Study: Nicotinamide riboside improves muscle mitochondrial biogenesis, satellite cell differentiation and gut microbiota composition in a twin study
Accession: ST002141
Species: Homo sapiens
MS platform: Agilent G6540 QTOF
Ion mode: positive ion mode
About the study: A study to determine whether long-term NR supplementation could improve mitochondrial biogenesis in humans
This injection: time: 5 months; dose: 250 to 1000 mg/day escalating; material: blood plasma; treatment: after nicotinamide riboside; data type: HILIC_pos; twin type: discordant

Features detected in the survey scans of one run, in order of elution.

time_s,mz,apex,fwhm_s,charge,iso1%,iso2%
440,195.187,5.0e2,8,-,-,-
441,70.065,9.5e2,4,-,-,-
441,172.955,5.2e2,8,-,-,-
441,226.161,4.8e2,4,-,-,-
442,141.958,1.2e3,14,-,-,-
442,527.428,6.1e2,5,-,-,-
443,125.986,6.2e2,11,-,-,-
443,243.287,4.8e2,13,-,-,-
443,103.050,3.9e2,8,-,-,-
443,157.132,6.4e2,7,-,-,-
443,333.299,4.1e2,4,-,-,-
443,203.065,4.1e2,3,-,-,-
443,709.509,4.0e2,17,-,-,-
444,437.342,3.7e2,5,-,-,-
445,182.985,1.4e3,16,-,-,-
445,311.316,4.4e2,10,-,-,-
445,90.935,3.8e2,13,-,-,-
446,325.203,6.4e2,2,-,-,-
446,279.162,6.0e2,11,-,-,-
446,453.397,4.8e2,19,-,-,-
446,225.132,6.3e2,24,-,-,-
446,184.984,4.2e2,13,-,-,-
447,109.076,8.5e2,10,-,-,-
447,193.144,6.1e2,5,-,-,-
447,312.362,4.3e2,21,-,-,-
448,226.179,6.3e2,13,-,-,-
449,210.158,4.7e2,9,-,-,-
449,139.049,4.7e2,10,-,-,-
449,111.092,4.4e2,6,-,-,-
449,203.063,4.0e2,5,-,-,-
449,469.392,4.0e2,30,-,-,-
450,336.324,8.6e2,7,-,-,-
450,437.347,8.0e2,2,-,-,-
450,172.957,5.6e2,8,-,-,-
450,235.000,5.0e2,8,-,-,-
450,377.326,4.9e2,38,-,-,-
450,266.223,4.1e2,5,-,-,-
450,384.346,1.2e3,12,-,-,-
450,538.536,4.7e2,10,-,-,-
450,142.948,4.1e2,9,-,-,-
451,64.016,1.2e3,20,-,-,-
451,394.165,9.9e2,18,-,-,-
451,227.173,7.8e2,6,-,-,-
451,112.039,5.7e2,37,-,-,-
451,123.055,5.1e2,18,-,-,-
451,527.434,5.6e2,24,-,-,-
451,251.184,4.1e2,10,-,-,-
452,208.133,6.5e2,13,-,-,-
453,167.013,6.8e2,4,-,-,-
453,355.012,2.1e3,3,-,-,-
453,357.009,1.3e3,3,-,-,-
453,226.158,8.5e2,16,-,-,-
453,212.145,8.1e2,4,-,-,-
453,359.008,6.1e2,2,-,-,-
453,279.158,4.9e2,10,-,-,-
454,312.326,6.7e2,4,-,-,-
454,243.288,6.2e2,9,-,-,-
454,199.136,5.2e2,3,-,-,-
454,147.982,4.2e2,5,-,-,-
454,428.333,3.9e2,5,-,-,-
454,155.117,3.9e2,9,-,-,-
455,382.379,1.1e3,65,-,-,-
456,110.008,2.0e3,7,-,-,-
456,153.033,9.5e2,7,-,-,-
456,614.484,7.6e2,40,-,-,-
456,285.971,4.5e2,2,-,-,-
456,239.016,1.0e3,5,-,-,-
456,350.016,7.7e2,3,-,-,-
456,184.144,5.0e2,7,-,-,-
457,152.037,1.6e3,5,-,-,-
457,143.118,6.8e2,5,-,-,-
457,223.990,6.7e2,6,-,-,-
457,265.017,6.4e2,4,-,-,-
457,340.346,5.3e2,6,-,-,-
457,307.002,5.3e2,5,-,-,-
457,111.009,4.8e2,5,-,-,-
457,322.287,4.6e2,9,-,-,-
457,112.007,5.3e2,6,-,-,-
457,354.013,4.7e2,4,-,-,-
459,203.006,4.4e2,7,-,-,-
459,364.342,7.0e2,21,-,-,-
459,225.130,5.8e2,10,-,-,-
459,571.463,3.7e2,15,-,-,-
460,199.129,7.7e2,9,-,-,-
460,243.286,6.8e2,7,-,-,-
460,600.468,4.0e2,32,-,-,-
461,139.049,5.1e2,5,-,-,-
461,358.368,4.1e2,5,-,-,-
461,371.000,1.3e3,4,-,-,-
461,697.026,9.2e2,2,-,-,-
461,372.995,6.2e2,4,-,-,-
461,203.066,5.5e2,5,-,-,-
461,145.096,4.1e2,4,-,-,-
462,111.056,7.3e2,20,-,-,-
462,227.176,6.9e2,3,-,-,-
462,226.181,4.8e2,4,-,-,-
462,709.512,3.8e2,10,-,-,-
462,570.457,9.7e2,32,-,-,-
462,237.233,6.3e2,21,-,-,-
462,242.222,4.6e2,9,-,-,-
